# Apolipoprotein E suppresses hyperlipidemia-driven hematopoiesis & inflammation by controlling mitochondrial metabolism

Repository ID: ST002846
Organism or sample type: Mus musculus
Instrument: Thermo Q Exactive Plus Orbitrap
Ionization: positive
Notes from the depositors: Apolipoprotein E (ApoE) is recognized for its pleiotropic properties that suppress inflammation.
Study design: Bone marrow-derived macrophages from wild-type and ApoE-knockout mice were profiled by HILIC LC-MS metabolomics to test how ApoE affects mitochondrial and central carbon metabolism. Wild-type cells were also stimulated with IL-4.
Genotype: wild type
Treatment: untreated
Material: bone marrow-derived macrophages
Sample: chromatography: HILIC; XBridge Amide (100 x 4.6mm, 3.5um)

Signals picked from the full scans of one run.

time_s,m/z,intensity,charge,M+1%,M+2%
718,235.0925,3.2e5,-,-,-
718,279.0563,8.0e4,-,-,-
718,257.0744,6.8e4,-,-,-
718,138.9384,6.5e4,-,-,-
718,199.9989,5.9e4,-,-,-
718,192.2310,5.7e4,-,-,-
720,191.0662,1.3e6,1,7,-
720,96.9218,3.4e5,-,-,-
720,235.0302,2.7e5,-,-,-
720,431.0725,2.5e5,-,-,-
720,213.0483,1.7e5,-,-,-
720,340.1113,1.4e5,-,-,-
720,381.1501,7.8e4,-,-,-
720,362.0937,6.3e4,-,-,-
722,318.1293,4.2e5,1,14,-
722,257.0121,1.1e5,-,-,-
722,453.0547,1.0e5,-,-,-
723,129.1386,3.2e5,-,-,-
723,78.9557,1.7e5,-,-,-
723,105.0460,1.5e5,-,-,-
729,420.1070,4.8e5,1,16,-
729,442.0888,1.8e5,-,-,-
729,464.0710,9.4e4,-,-,-
729,160.1808,6.8e4,-,-,-
730,708.0789,7.9e5,1,25,6
730,359.1243,5.8e5,1,18,-
730,73.7897,2.6e5,-,-,-
730,276.1190,2.3e5,-,-,-
730,430.1615,1.7e5,-,-,-
730,73.7886,1.4e5,-,-,-
730,702.0707,1.2e5,-,-,-
730,724.0528,9.9e4,-,-,-
730,790.0818,9.5e4,-,-,-
730,285.1194,8.6e4,-,-,-
730,159.1684,8.6e4,-,-,-
730,84.0574,7.7e4,-,-,-
730,457.1615,7.4e4,-,-,-
730,390.9885,7.3e4,-,-,-
730,124.0524,7.2e4,-,-,-
730,298.1010,7.2e4,-,-,-
730,304.0613,6.8e4,-,-,-
730,308.0642,6.4e4,-,-,-
730,296.1160,5.6e4,-,-,-
732,325.0430,9.8e5,1,10,-
732,347.0247,4.4e5,-,-,-
732,369.0067,4.3e5,-,-,-
732,342.0695,3.2e5,-,-,-
732,375.0981,1.4e5,-,-,-
732,402.0977,8.3e4,-,-,-
732,304.0080,7.7e4,-,-,-
732,384.9809,6.9e4,-,-,-
732,282.1184,6.4e4,-,-,-
732,344.1135,6.2e4,-,-,-
734,625.1144,1.4e6,1,18,5
734,153.0634,2.2e5,-,-,-
734,138.0550,8.1e4,-,-,-
734,186.0763,7.8e4,-,-,-
735,204.0865,4.2e5,-,-,-
735,422.0362,1.1e5,-,-,-
735,98.0600,5.6e4,-,-,-
737,630.0698,1.6e6,1,20,6
737,652.0519,7.6e5,1,20,-
737,674.0330,3.3e5,1,21,-
737,646.0438,1.4e5,-,-,-
737,231.0975,1.2e5,-,-,-
737,668.0263,1.1e5,-,-,-
737,690.0066,9.2e4,-,-,-
737,273.1674,6.5e4,-,-,-
739,346.0200,1.1e6,-,-,-
739,158.1652,1.0e6,-,-,-
739,368.0020,4.3e5,-,-,-
739,271.1037,2.9e5,-,-,-
739,349.0541,2.5e5,-,-,-
739,217.1047,2.3e5,-,-,-
739,261.1310,1.8e5,-,-,-
739,389.9840,1.7e5,-,-,-
739,104.9961,1.6e5,-,-,-
739,305.1569,1.5e5,-,-,-
739,262.1034,1.3e5,-,-,-
739,371.0359,1.2e5,-,-,-
739,367.1343,1.2e5,-,-,-
739,293.0855,7.0e4,-,-,-
739,166.0515,6.9e4,-,-,-
740,186.9885,1.3e5,-,-,-
740,302.0634,1.0e5,-,-,-
740,105.0388,8.9e4,-,-,-
742,483.1213,2.8e5,1,20,-
742,438.1717,1.9e5,-,-,-
742,505.1031,1.0e5,-,-,-
742,460.1532,7.9e4,-,-,-
742,398.1292,7.8e4,-,-,-
742,246.9332,6.8e4,-,-,-
742,105.0314,6.7e4,-,-,-
742,104.9977,6.1e4,-,-,-
744,142.9481,7.2e5,-,-,-
744,164.9300,3.6e5,-,-,-
744,158.9220,1.4e5,-,-,-
744,187.0046,1.2e5,-,-,-
744,180.9038,1.1e5,-,-,-
744,408.1066,1.0e5,-,-,-
746,265.0408,7.2e4,-,-,-
746,380.1037,7.0e4,-,-,-
747,489.1145,8.2e5,1,16,-
747,221.0768,6.3e5,-,-,-
747,511.0967,2.2e5,-,-,-
747,183.9745,2.1e5,-,-,-
747,533.0785,8.5e4,-,-,-
747,243.0588,7.5e4,-,-,-
749,637.1355,1.3e6,1,23,7
749,336.1400,9.1e5,-,-,-
749,659.1175,4.7e5,1,21,-
749,335.0736,3.8e5,-,-,-
749,358.1218,3.6e5,-,-,-
749,681.0989,1.9e5,-,-,-
749,262.8975,1.4e5,-,-,-
749,357.0554,1.3e5,-,-,-
749,653.1093,1.1e5,-,-,-
749,319.0164,6.8e4,-,-,-
751,324.0587,6.4e5,1,9,-
751,246.9236,2.2e5,-,-,-
751,375.0982,2.2e5,-,-,-
751,430.1613,1.8e5,-,-,-
751,757.0838,1.4e5,-,-,-
751,68.3496,1.4e5,-,-,-
751,222.8790,8.2e4,-,-,-
751,289.0714,7.6e4,-,-,-
751,328.9266,6.9e4,-,-,-
751,331.0611,6.3e4,-,-,-
751,204.9131,6.0e4,-,-,-
753,101.0710,1.3e6,-,-,-
753,395.1953,2.7e5,-,-,-
753,735.1024,2.5e5,-,-,-
753,170.0924,2.1e5,-,-,-
753,112.0505,1.1e5,-,-,-
753,219.0975,7.4e4,-,-,-
753,306.8516,6.6e4,-,-,-
753,370.2080,6.4e4,-,-,-
754,130.0500,1.5e6,-,-,-
754,252.1079,6.6e5,-,-,-
754,180.8944,5.9e5,-,-,-
754,337.1426,4.6e5,-,-,-
754,310.1133,4.0e5,1,12,-
754,120.0656,4.0e5,-,-,-
754,257.0421,3.8e5,-,-,-
754,291.1187,3.6e5,-,-,-
754,284.8698,3.4e5,-,-,-
754,239.0316,2.9e5,-,-,-
754,294.1546,2.8e5,-,-,-
754,297.0345,2.3e5,-,-,-
754,144.9344,2.3e5,-,-,-
754,205.9471,1.9e5,-,-,-
754,162.1125,1.8e5,-,-,-
754,300.8435,1.7e5,-,-,-
754,367.1344,1.5e5,-,-,-
754,292.1026,1.3e5,-,-,-
754,282.1182,1.3e5,-,-,-
754,196.0733,1.2e5,-,-,-
754,220.0815,1.2e5,-,-,-
754,194.1024,1.1e5,-,-,-
754,381.1684,1.1e5,-,-,-
754,855.0503,9.9e4,-,-,-
754,196.8685,8.0e4,-,-,-
754,146.1175,7.5e4,-,-,-
754,274.0688,6.5e4,-,-,-
754,358.1080,5.8e4,-,-,-
756,158.9125,1.8e6,-,-,-
756,137.9832,1.4e6,-,-,-
756,252.9771,1.2e6,-,-,-
756,170.0812,9.5e5,1,9,-
756,278.8618,8.4e5,-,-,-
756,382.8367,3.8e5,-,-,-
756,224.9917,3.6e5,-,-,-
756,199.9390,3.5e5,-,-,-
756,273.9064,3.0e5,-,-,-
756,243.1339,2.8e5,-,-,-
756,398.8107,2.3e5,-,-,-
756,240.9059,2.3e5,-,-,-
756,179.0097,2.1e5,-,-,-
756,264.8838,1.9e5,-,-,-
756,174.8865,1.8e5,-,-,-
756,266.1056,1.8e5,-,-,-
756,192.0396,1.8e5,-,-,-
756,252.1442,1.7e5,-,-,-
756,372.9262,1.7e5,-,-,-
756,377.8816,1.6e5,-,-,-
756,259.9284,1.4e5,-,-,-
756,260.0012,1.4e5,-,-,-
756,303.9143,1.2e5,-,-,-
756,294.8355,1.2e5,-,-,-
756,302.0634,1.2e5,-,-,-
756,160.9110,1.1e5,-,-,-
756,256.8800,1.1e5,-,-,-
756,284.0798,1.0e5,-,-,-
756,273.1082,9.7e4,-,-,-
756,280.8587,9.7e4,-,-,-
756,254.9732,9.5e4,-,-,-
756,247.0924,9.1e4,-,-,-
756,166.9164,8.1e4,-,-,-
756,152.0705,8.0e4,-,-,-
756,443.9871,6.8e4,-,-,-
